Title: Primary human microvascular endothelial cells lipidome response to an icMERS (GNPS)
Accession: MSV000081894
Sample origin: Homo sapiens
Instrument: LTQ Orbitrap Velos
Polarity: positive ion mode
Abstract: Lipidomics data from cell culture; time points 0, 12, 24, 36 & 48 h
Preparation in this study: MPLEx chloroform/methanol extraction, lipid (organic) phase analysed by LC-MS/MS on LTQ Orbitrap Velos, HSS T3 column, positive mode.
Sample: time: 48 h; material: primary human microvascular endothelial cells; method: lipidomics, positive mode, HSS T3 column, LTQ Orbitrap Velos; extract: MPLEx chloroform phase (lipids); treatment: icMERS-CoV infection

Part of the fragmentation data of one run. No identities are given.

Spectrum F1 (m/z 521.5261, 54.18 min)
#M/Z	Relative intensity (%)
109.108	14
123.092	19
125.109	18
137.099	18
151.144	32
165.145	15
193.171	32
285.330	16
485.553	28
503.533	100

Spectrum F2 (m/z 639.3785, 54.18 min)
#M/Z	Relative intensity (%)
307.108	6
340.004	2
363.171	45
415.129	3
419.233	19
471.191	43
475.296	3
527.253	100
583.317	97
639.378	30

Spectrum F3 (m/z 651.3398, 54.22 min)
#M/Z	Relative intensity (%)
277.306	5
295.264	42
321.955	70
341.326	3
539.414	3
594.116	6
595.377	48
632.810	10
633.697	25
634.322	100

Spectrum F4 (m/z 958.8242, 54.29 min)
#M/Z	Relative intensity (%)
227.258	17
283.339	28
307.241	48
308.290	33
309.371	45
692.529	16
817.775	16
923.904	32
940.874	100
941.745	74

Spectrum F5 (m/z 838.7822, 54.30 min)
#M/Z	Relative intensity (%)
95.085	4
120.966	4
124.999	6
184.073	100
185.076	11
186.077	11
207.997	8
283.261	4
341.304	5
653.546	5

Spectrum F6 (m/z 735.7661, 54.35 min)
#M/Z	Relative intensity (%)
124.999	1
184.073	63
185.076	3
186.077	3
361.272	2
368.387	100
369.390	99
387.288	2

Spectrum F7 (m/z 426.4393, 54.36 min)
#M/Z	Relative intensity (%)
179.000	100
194.995	87
247.063	93
261.077	37
263.058	74
265.073	51
279.089	59
300.324	68
396.418	83
408.420	45

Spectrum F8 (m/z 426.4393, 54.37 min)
#M/Z	Relative intensity (%)
179.096	29
195.104	15
247.161	42
259.217	74
261.163	42
329.061	73
366.359	17
370.431	34
408.496	100
409.433	58

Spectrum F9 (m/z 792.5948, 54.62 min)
#M/Z	Relative intensity (%)
184.065	48
185.020	2
551.405	1
605.592	6
606.725	9
607.619	44
651.575	100

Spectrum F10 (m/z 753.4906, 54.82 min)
#M/Z	Relative intensity (%)
146.981	32
184.073	12
255.230	6
342.372	9
363.173	7
367.355	8
412.449	100
527.253	10
570.519	92
694.518	6

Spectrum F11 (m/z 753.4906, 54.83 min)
#M/Z	Relative intensity (%)
412.484	29
570.639	4
612.631	7
639.498	13
694.541	100
695.438	4
696.531	5
697.482	4
735.753	10
736.496	7

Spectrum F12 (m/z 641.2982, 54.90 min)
#M/Z	Relative intensity (%)
309.277	100
333.325	12
335.341	10
364.174	12
365.178	10
472.195	13
473.197	19
528.258	12
529.260	27
585.327	16

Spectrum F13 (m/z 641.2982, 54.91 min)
#M/Z	Relative intensity (%)
267.261	34
309.303	57
339.973	15
421.383	4
528.315	4
529.337	7
584.369	21
585.395	100
622.646	19
624.043	95

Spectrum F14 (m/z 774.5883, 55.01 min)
#M/Z	Relative intensity (%)
184.027	100
185.037	25
186.058	8
385.256	11
388.264	3
390.263	36
414.275	4
589.526	2
650.628	2
756.500	9

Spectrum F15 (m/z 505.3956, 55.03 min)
#M/Z	Relative intensity (%)
123.086	8
137.060	4
193.203	6
407.248	4
449.403	14
459.556	4
463.541	5
469.536	10
487.437	100
488.415	15

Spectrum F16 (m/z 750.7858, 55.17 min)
#M/Z	Relative intensity (%)
364.288	80
365.319	100
366.307	52
382.431	33
383.438	38
385.281	20
386.299	34
387.311	31
609.576	20
732.699	40

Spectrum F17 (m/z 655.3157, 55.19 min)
#M/Z	Relative intensity (%)
281.299	52
314.351	3
340.002	21
341.342	4
369.383	6
371.417	3
599.534	8
610.624	4
636.943	13
638.184	100

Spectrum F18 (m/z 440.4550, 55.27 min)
#M/Z	Relative intensity (%)
380.465	1
383.185	3
384.248	19
385.177	2
387.451	2
394.428	1
405.462	2
422.463	100
423.397	5

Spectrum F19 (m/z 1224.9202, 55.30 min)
#M/Z	Relative intensity (%)
309.249	100
310.269	1
335.286	5
351.304	1
353.295	11
397.229	1
441.338	4
1207.151	1
1207.940	4

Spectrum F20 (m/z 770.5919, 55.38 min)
#M/Z	Relative intensity (%)
184.071	100
185.066	27
186.060	8
483.502	1
629.665	6
647.656	2
711.647	2
727.585	22
752.863	1

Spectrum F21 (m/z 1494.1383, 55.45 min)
#M/Z	Relative intensity (%)
734.649	99
735.608	79
748.645	13
749.641	12
760.657	100
761.624	97
774.625	13
775.628	15
944.701	6
1436.102	10

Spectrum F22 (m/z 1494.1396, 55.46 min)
#M/Z	Relative intensity (%)
734.565	91
735.585	1
748.600	14
760.586	100
761.573	1
774.624	14
845.780	1
917.586	6
943.617	7
1435.020	5

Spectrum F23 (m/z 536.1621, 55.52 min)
#M/Z	Relative intensity (%)
147.065	20
149.044	50
221.084	14
281.050	100
299.061	61
326.965	20
341.016	13
344.975	22
359.027	9
415.035	21

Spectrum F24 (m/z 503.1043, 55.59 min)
#M/Z	Relative intensity (%)
147.065	35
149.044	100
221.083	27
281.050	89
299.061	56
326.965	29
341.016	25
344.975	39
359.027	13
415.035	38

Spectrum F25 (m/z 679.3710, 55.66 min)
#M/Z	Relative intensity (%)
139.121	1
305.298	17
322.000	32
323.297	74
323.936	2
567.399	3
623.353	21
624.008	2
660.860	6
662.207	100

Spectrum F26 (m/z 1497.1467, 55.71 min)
#M/Z	Relative intensity (%)
734.678	44
735.637	94
736.605	87
737.606	35
760.657	43
761.646	97
762.625	100
763.601	44
775.667	15
776.664	15

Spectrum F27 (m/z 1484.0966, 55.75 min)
#M/Z	Relative intensity (%)
716.671	44
718.813	73
719.623	100
766.617	47
769.664	44
849.248	27
858.847	30
934.819	32
1125.714	34
1127.107	29

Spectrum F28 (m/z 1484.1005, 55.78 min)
#M/Z	Relative intensity (%)
716.688	38
718.673	100
734.715	22
735.686	24
736.747	31
749.818	20
750.776	33
768.734	34
1117.867	25
1465.992	19

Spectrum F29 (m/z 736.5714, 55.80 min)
#M/Z	Relative intensity (%)
124.999	3
184.073	100
185.076	25
186.077	11

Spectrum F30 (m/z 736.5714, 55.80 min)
#M/Z	Relative intensity (%)
184.069	100
185.048	28
186.076	10
497.394	1

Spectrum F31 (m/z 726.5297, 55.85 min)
#M/Z	Relative intensity (%)
267.268	2
361.296	17
362.281	29
363.288	18
364.290	75
365.266	100
366.236	49
585.530	6
707.586	8
708.562	33

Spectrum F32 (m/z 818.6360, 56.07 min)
#M/Z	Relative intensity (%)
184.050	100
506.443	3
552.485	14
631.735	3
632.942	8
633.732	50
677.656	39
758.605	6
759.624	18
760.665	65

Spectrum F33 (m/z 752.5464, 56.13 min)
#M/Z	Relative intensity (%)
364.298	45
365.280	60
366.260	29
368.372	62
388.293	26
390.281	63
391.275	100
392.277	57
611.582	30
734.620	56

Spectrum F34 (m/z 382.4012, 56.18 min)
#M/Z	Relative intensity (%)
327.117	100

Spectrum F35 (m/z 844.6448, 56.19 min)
#M/Z	Relative intensity (%)
184.032	11
657.763	3
658.582	4
659.663	100
703.671	7
784.715	2
785.637	6
786.673	17
826.786	2
827.883	2

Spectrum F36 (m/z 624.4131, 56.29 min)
#M/Z	Relative intensity (%)
343.427	10
511.523	4
512.297	8
566.403	2
567.478	14
568.335	100
569.449	7
589.647	10
606.612	19
607.484	39

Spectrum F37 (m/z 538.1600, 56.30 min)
#M/Z	Relative intensity (%)
147.065	19
149.044	50
281.050	80
282.051	35
283.047	86
299.060	49
300.061	22
301.058	57
417.033	100
505.103	23

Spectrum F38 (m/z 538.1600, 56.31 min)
#M/Z	Relative intensity (%)
281.066	7
282.019	4
283.048	8
298.976	2
301.114	1
505.063	35
521.040	100
521.690	3

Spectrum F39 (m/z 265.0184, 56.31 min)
#M/Z	Relative intensity (%)
264.209	1
264.221	1
264.267	100
264.313	1
264.325	1
265.019	56
265.271	23

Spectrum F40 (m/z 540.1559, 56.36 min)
#M/Z	Relative intensity (%)
149.044	47
151.041	31
282.050	29
283.047	100
284.048	34
285.044	36
301.057	63
303.055	27
417.032	29
419.031	86

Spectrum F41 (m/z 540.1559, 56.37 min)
#M/Z	Relative intensity (%)
281.078	3
282.069	3
283.046	10
284.077	5
285.067	6
301.097	2
506.154	4
507.143	37
522.561	24
523.191	100

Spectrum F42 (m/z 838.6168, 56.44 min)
#M/Z	Relative intensity (%)
184.043	80
185.048	17
186.062	6
262.124	2
412.492	2
523.471	1
653.616	100
740.693	2
751.602	2
820.763	1

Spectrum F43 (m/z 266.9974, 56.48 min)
#M/Z	Relative intensity (%)
147.021	100
181.840	99
257.304	89

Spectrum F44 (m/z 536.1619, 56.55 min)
#M/Z	Relative intensity (%)
147.065	16
149.044	44
221.083	14
223.063	10
281.050	100
299.061	61
326.964	13
341.016	16
344.975	14
415.035	50

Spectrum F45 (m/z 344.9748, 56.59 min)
#M/Z	Relative intensity (%)
106.922	23
189.102	9
203.206	9
219.250	20
233.258	22
243.175	9
289.247	16
291.224	14
315.999	14
327.347	100

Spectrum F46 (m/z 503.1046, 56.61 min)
#M/Z	Relative intensity (%)
147.065	16
149.044	45
236.200	16
264.268	100
265.271	19
281.050	43
299.061	29
344.975	16
376.319	25
415.035	22

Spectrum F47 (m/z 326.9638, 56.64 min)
#M/Z	Relative intensity (%)
98.984	2
153.069	1
233.036	1
251.047	1
311.941	1
326.964	100

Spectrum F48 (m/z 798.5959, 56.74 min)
#M/Z	Relative intensity (%)
184.023	100
185.073	3
504.293	2
613.636	4
656.679	2
657.619	8
738.672	6
739.528	21
755.531	15
780.729	2

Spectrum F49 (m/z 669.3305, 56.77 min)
#M/Z	Relative intensity (%)
277.252	11
294.279	2
295.294	90
312.329	1
340.015	29
649.575	1
650.261	1
651.432	20
652.308	100

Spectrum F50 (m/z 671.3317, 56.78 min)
#M/Z	Relative intensity (%)
279.292	3
295.235	40
296.328	17
297.333	17
340.078	7
341.060	3
342.008	14
652.121	5
653.627	35
654.342	100

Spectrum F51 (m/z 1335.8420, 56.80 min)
#M/Z	Relative intensity (%)
628.762	34
771.003	42
786.780	49
798.787	62
810.750	100
811.886	51
812.722	45
968.902	33
1133.135	58
1318.411	57

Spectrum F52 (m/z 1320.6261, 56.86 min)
#M/Z	Relative intensity (%)
611.654	15
793.809	17
810.632	79
811.565	29
883.077	23
955.724	24
1113.060	15
1116.886	42
1117.836	100
1302.924	18

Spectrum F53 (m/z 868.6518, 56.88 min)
#M/Z	Relative intensity (%)
307.322	6
309.289	6
311.345	4
369.353	16
683.617	100
808.575	7
809.618	8
810.639	52
850.698	13
851.727	21

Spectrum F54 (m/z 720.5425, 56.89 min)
#M/Z	Relative intensity (%)
184.043	97
185.038	14
186.011	3
478.359	2
479.347	4
480.355	2
577.550	10
578.573	18
579.559	100
647.442	2

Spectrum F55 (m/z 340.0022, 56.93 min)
#M/Z	Relative intensity (%)
104.016	4
105.024	4
121.018	5
130.991	55
196.982	12
218.984	8
230.020	4
263.010	4
276.042	56
340.004	100

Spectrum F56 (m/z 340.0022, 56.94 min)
#M/Z	Relative intensity (%)
104.111	10
131.049	7
197.099	5
219.051	15
230.104	7
263.048	24
276.051	100
304.320	5
321.224	5
322.390	16

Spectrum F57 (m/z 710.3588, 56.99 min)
#M/Z	Relative intensity (%)
101.936	7
227.161	6
252.270	6
264.267	100
266.285	14
267.286	12
282.021	6
283.261	23
311.291	11
419.921	6

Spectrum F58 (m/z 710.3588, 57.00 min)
#M/Z	Relative intensity (%)
283.265	22
530.637	100
548.640	25
652.737	13
653.662	25
654.612	36
667.550	21
691.664	23
692.688	78
693.611	23

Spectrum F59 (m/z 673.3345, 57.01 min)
#M/Z	Relative intensity (%)
295.342	11
299.231	4
342.060	8
343.069	5
512.574	5
526.582	4
637.833	3
654.875	12
656.130	100
656.854	3

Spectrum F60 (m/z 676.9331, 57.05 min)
#M/Z	Relative intensity (%)
109.102	21
184.073	77
307.261	26
308.294	100
369.346	40
398.691	23
477.780	21
617.457	21
621.350	55
621.419	77

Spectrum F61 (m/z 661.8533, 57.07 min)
#M/Z	Relative intensity (%)
549.386	12
550.403	4
605.461	100
606.432	36
643.642	2

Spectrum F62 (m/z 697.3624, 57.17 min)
#M/Z	Relative intensity (%)
283.291	37
323.352	36
599.532	24
640.525	13
641.507	58
661.809	14
662.697	14
678.528	24
679.688	100
680.489	72

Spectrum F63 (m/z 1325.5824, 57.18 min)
#M/Z	Relative intensity (%)
745.702	4
760.810	6
786.696	100
787.626	54
788.651	8
859.791	4
1065.561	4
1135.796	5
1247.054	4
1252.054	4

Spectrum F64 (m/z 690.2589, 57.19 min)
#M/Z	Relative intensity (%)
184.073	100
227.200	9
231.173	9
255.230	12
283.261	12
444.235	8
577.341	18
578.345	33
633.403	17
634.407	25

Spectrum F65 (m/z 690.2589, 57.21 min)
#M/Z	Relative intensity (%)
184.099	17
283.292	12
549.572	39
567.579	12
568.452	12
633.444	83
634.517	100
671.671	36
672.730	40
673.654	11

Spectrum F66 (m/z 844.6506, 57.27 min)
#M/Z	Relative intensity (%)
95.085	1
121.100	1
124.999	3
184.073	100
281.246	79
309.277	79
659.592	10

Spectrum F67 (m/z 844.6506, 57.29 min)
#M/Z	Relative intensity (%)
184.110	7
281.289	28
309.289	34
658.811	5
659.693	100
703.645	8
785.671	4
786.829	13
798.989	2
826.815	5

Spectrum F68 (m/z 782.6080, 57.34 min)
#M/Z	Relative intensity (%)
184.050	100
440.469	1
496.438	1
599.525	9
627.563	3
641.552	44
705.645	2
723.490	56
739.422	2
765.445	1

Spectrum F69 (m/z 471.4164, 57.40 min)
#M/Z	Relative intensity (%)
173.111	22
201.134	100
202.131	10
217.236	3
219.127	10
243.166	8
359.363	4
415.247	13
453.463	9
454.465	4

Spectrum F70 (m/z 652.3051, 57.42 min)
#M/Z	Relative intensity (%)
283.258	100
295.206	3
297.353	5
340.026	1
509.356	11
594.654	2
596.427	3
633.627	3
634.638	21
635.518	13

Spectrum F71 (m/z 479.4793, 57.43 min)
#M/Z	Relative intensity (%)
109.076	6
123.105	9
125.124	7
149.150	11
191.171	14
403.378	6
421.391	6
443.491	38
460.478	15
461.467	100

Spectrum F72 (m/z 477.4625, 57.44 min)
#M/Z	Relative intensity (%)
95.085	45
97.101	37
109.101	66
111.116	41
123.116	70
137.132	84
151.148	39
183.137	65
459.455	66
477.460	100

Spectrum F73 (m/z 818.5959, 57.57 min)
#M/Z	Relative intensity (%)
184.036	100
550.322	15
632.714	4
633.599	65
647.483	7
677.576	16
759.545	82
760.544	4
775.543	4
800.732	2

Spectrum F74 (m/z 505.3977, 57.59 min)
#M/Z	Relative intensity (%)
123.117	8
193.166	6
295.304	6
323.373	6
393.331	7
447.412	6
449.415	10
459.479	6
469.445	8
487.476	100

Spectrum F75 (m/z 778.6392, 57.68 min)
#M/Z	Relative intensity (%)
387.339	9
388.300	14
389.382	13
390.313	44
391.313	51
392.332	35
403.398	14
421.405	29
637.626	100
760.689	23

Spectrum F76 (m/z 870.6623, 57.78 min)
#M/Z	Relative intensity (%)
95.085	3
109.101	2
121.101	1
124.999	2
184.072	65
307.262	71
309.277	100
311.293	3
685.608	2
687.597	2

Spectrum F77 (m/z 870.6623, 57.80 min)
#M/Z	Relative intensity (%)
184.133	7
307.253	64
309.268	100
311.221	5
353.397	4
685.650	58
729.761	15
811.565	10
812.690	31
852.836	7

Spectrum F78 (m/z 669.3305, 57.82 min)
#M/Z	Relative intensity (%)
193.223	1
295.291	74
340.022	22
613.552	4
649.738	2
650.753	4
652.240	100
653.049	1

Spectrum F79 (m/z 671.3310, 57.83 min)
#M/Z	Relative intensity (%)
295.333	48
296.314	9
297.369	16
341.066	11
342.042	11
426.462	10
615.510	10
652.998	22
653.886	68
654.510	100

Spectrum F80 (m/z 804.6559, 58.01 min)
#M/Z	Relative intensity (%)
95.085	4
102.127	6
125.000	5
184.073	100
185.076	26
186.077	25
187.081	5
619.567	13
663.532	3
745.524	3

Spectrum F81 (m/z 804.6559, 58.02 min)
#M/Z	Relative intensity (%)
183.988	8
605.575	8
619.549	100
663.573	30
745.427	15
746.637	43
761.546	7
786.612	9
787.743	10
804.659	9

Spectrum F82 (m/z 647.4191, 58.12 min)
#M/Z	Relative intensity (%)
423.170	4
479.232	29
535.295	69
591.357	100
647.420	83

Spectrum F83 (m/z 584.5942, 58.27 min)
#M/Z	Relative intensity (%)
296.330	100
297.334	77
441.448	55
455.464	70
469.479	60
473.316	75
511.525	67
525.541	62
529.378	88
539.557	65

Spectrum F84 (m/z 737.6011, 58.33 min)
#M/Z	Relative intensity (%)
198.198	13
283.316	11
316.316	10
337.359	8
340.360	100
366.373	10
422.399	11
481.388	93
540.491	37
662.616	72

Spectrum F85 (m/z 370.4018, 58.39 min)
#M/Z	Relative intensity (%)
352.437	100

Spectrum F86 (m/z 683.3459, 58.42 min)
#M/Z	Relative intensity (%)
291.341	14
309.318	100
340.004	32
537.575	5
552.717	5
626.635	3
627.557	18
664.470	6
665.766	53
666.414	91

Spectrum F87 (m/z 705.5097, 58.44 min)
#M/Z	Relative intensity (%)
364.255	8
365.238	17
366.273	15
367.346	6
391.438	10
392.264	8
563.615	10
564.546	100
649.333	6
687.643	13

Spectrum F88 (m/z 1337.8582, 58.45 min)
#M/Z	Relative intensity (%)
648.599	21
770.708	100
772.644	61
786.795	19
954.855	33
971.705	24
972.744	30
1117.093	37
1134.844	85
1320.059	52

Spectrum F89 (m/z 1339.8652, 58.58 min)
#M/Z	Relative intensity (%)
650.777	7
770.548	6
772.677	100
773.659	28
774.668	30
788.644	38
906.977	5
1118.813	14
1136.907	5
1321.996	11

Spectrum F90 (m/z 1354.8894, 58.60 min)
#M/Z	Relative intensity (%)
566.639	18
567.681	9
770.838	4
785.427	5
786.782	8
787.823	10
788.636	100
789.643	86
790.306	3
1324.953	3

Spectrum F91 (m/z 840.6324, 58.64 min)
#M/Z	Relative intensity (%)
184.049	100
185.021	24
186.039	9
524.490	1
525.429	1
526.471	1
655.555	45
656.377	2
781.640	1
822.704	2

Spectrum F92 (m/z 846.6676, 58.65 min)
#M/Z	Relative intensity (%)
184.096	100
659.721	11
660.682	17
661.653	99
705.654	91
786.646	14
787.685	37
788.700	59
828.789	16
829.813	8

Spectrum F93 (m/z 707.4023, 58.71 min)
#M/Z	Relative intensity (%)
167.183	1
184.038	3
322.013	32
333.332	25
351.353	100
566.605	2
651.537	1
688.430	5
689.680	17
690.412	65

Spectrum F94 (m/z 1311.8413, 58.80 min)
#M/Z	Relative intensity (%)
309.342	8
566.604	9
746.717	100
747.481	6
772.754	15
788.689	71
946.843	7
1090.654	5
1108.848	6
1294.075	9

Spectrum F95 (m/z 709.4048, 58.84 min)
#M/Z	Relative intensity (%)
322.037	21
323.050	15
323.981	35
333.327	27
351.319	74
352.430	36
353.411	56
653.612	21
691.900	48
692.507	100

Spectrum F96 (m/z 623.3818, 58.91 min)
#M/Z	Relative intensity (%)
323.103	1
343.071	4
399.134	23
455.196	70
510.290	1
511.259	100
566.346	2
567.318	7

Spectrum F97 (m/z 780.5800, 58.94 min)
#M/Z	Relative intensity (%)
387.334	7
388.322	12
389.314	9
392.314	25
393.319	31
394.300	15
419.330	8
420.361	5
639.582	100
762.634	13

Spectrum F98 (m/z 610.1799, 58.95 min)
#M/Z	Relative intensity (%)
149.044	14
221.084	31
239.094	9
266.998	13
281.050	20
285.009	19
299.061	12
355.069	100
400.983	15
415.035	11

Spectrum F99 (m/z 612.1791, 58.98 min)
#M/Z	Relative intensity (%)
149.044	25
221.083	42
223.080	18
281.050	22
285.008	24
287.006	18
355.069	67
356.069	40
357.066	100
402.981	23

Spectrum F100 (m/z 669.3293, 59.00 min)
#M/Z	Relative intensity (%)
277.292	3
283.246	4
295.252	27
311.282	6
340.005	10
538.559	2
557.364	8
613.433	100
650.596	8
652.061	47

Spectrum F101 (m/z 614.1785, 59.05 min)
#M/Z	Relative intensity (%)
149.044	16
221.083	26
223.080	29
283.048	20
287.006	19
355.069	19
356.069	28
357.066	100
358.066	44
359.064	59

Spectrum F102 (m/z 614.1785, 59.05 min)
#M/Z	Relative intensity (%)
355.098	19
356.154	24
357.112	100
358.102	51
359.095	66
373.219	6
375.197	5
581.208	12
596.734	6
597.393	9

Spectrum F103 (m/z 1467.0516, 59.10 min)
#M/Z	Relative intensity (%)
579.526	42
580.716	76
605.736	30
646.462	20
720.506	39
721.460	57
746.908	60
747.694	100
1320.737	23
1437.040	46

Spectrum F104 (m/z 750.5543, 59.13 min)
#M/Z	Relative intensity (%)
184.054	40
361.328	23
364.362	61
390.424	69
607.651	31
608.805	55
609.740	100
663.498	96
707.641	96
733.802	32

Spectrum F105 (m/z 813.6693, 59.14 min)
#M/Z	Relative intensity (%)
184.072	100
185.030	19
186.121	6
628.617	4
753.555	7
754.645	3
794.774	4
795.671	19

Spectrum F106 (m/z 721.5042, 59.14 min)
#M/Z	Relative intensity (%)
125.000	2
184.073	100
185.076	21
186.077	7
495.262	5
551.327	7
579.528	2
581.540	13
607.391	5
687.868	1

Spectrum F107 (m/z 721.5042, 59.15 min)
#M/Z	Relative intensity (%)
184.046	60
185.046	10
579.605	15
580.601	47
581.605	100
607.523	3
662.926	3
663.623	48
704.783	6
705.672	6

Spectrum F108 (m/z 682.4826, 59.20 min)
#M/Z	Relative intensity (%)
219.157	12
409.446	8
411.394	26
549.649	27
584.503	7
590.612	8
622.787	7
626.490	38
664.803	100
665.573	96

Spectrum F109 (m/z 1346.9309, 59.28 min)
#M/Z	Relative intensity (%)
290.336	11
656.773	21
657.842	35
762.919	15
763.763	22
818.892	10
819.789	9
982.016	37
1143.895	100
1144.844	11

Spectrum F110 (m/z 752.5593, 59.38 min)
#M/Z	Relative intensity (%)
294.367	1
361.292	25
363.680	2
364.390	11
389.360	4
390.415	1
392.344	100
611.604	4
628.702	1
734.648	17

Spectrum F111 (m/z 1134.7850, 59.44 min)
#M/Z	Relative intensity (%)
612.684	4
630.130	5
630.739	52
648.617	11
792.778	6
954.783	17
972.217	3
972.840	11
1116.787	100
1117.400	4

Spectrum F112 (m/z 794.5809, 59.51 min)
#M/Z	Relative intensity (%)
120.965	2
124.999	3
132.138	43
164.008	4
184.073	100
264.267	2
265.272	2
495.233	2
631.564	4
653.547	12

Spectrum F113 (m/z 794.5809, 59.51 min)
#M/Z	Relative intensity (%)
184.030	32
609.677	8
613.643	7
614.643	5
652.928	9
653.587	100
734.631	5
735.568	12
751.473	23
776.710	6

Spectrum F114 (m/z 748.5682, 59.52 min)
#M/Z	Relative intensity (%)
184.038	100
185.073	13
186.095	4
255.303	2
283.225	3
311.354	3
605.648	5
606.590	7
607.630	49
730.734	3

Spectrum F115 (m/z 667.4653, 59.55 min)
#M/Z	Relative intensity (%)
442.211	10
496.261	10
497.270	48
498.273	100
499.276	74
553.335	17
554.336	68
555.338	78
610.397	12
611.401	37

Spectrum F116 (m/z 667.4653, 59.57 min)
#M/Z	Relative intensity (%)
553.428	1
554.398	9
555.414	11
609.473	5
610.491	37
611.464	100
612.110	3

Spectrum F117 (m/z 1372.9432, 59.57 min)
#M/Z	Relative intensity (%)
730.353	9
762.498	9
788.625	94
789.753	100
845.760	8
881.239	9
985.557	12
1008.959	21
1163.360	12
1356.247	10

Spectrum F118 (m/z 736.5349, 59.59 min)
#M/Z	Relative intensity (%)
184.073	100
185.076	23
186.077	8
227.200	7
228.203	6
266.284	16
294.315	4
495.262	6
551.325	9
607.389	7
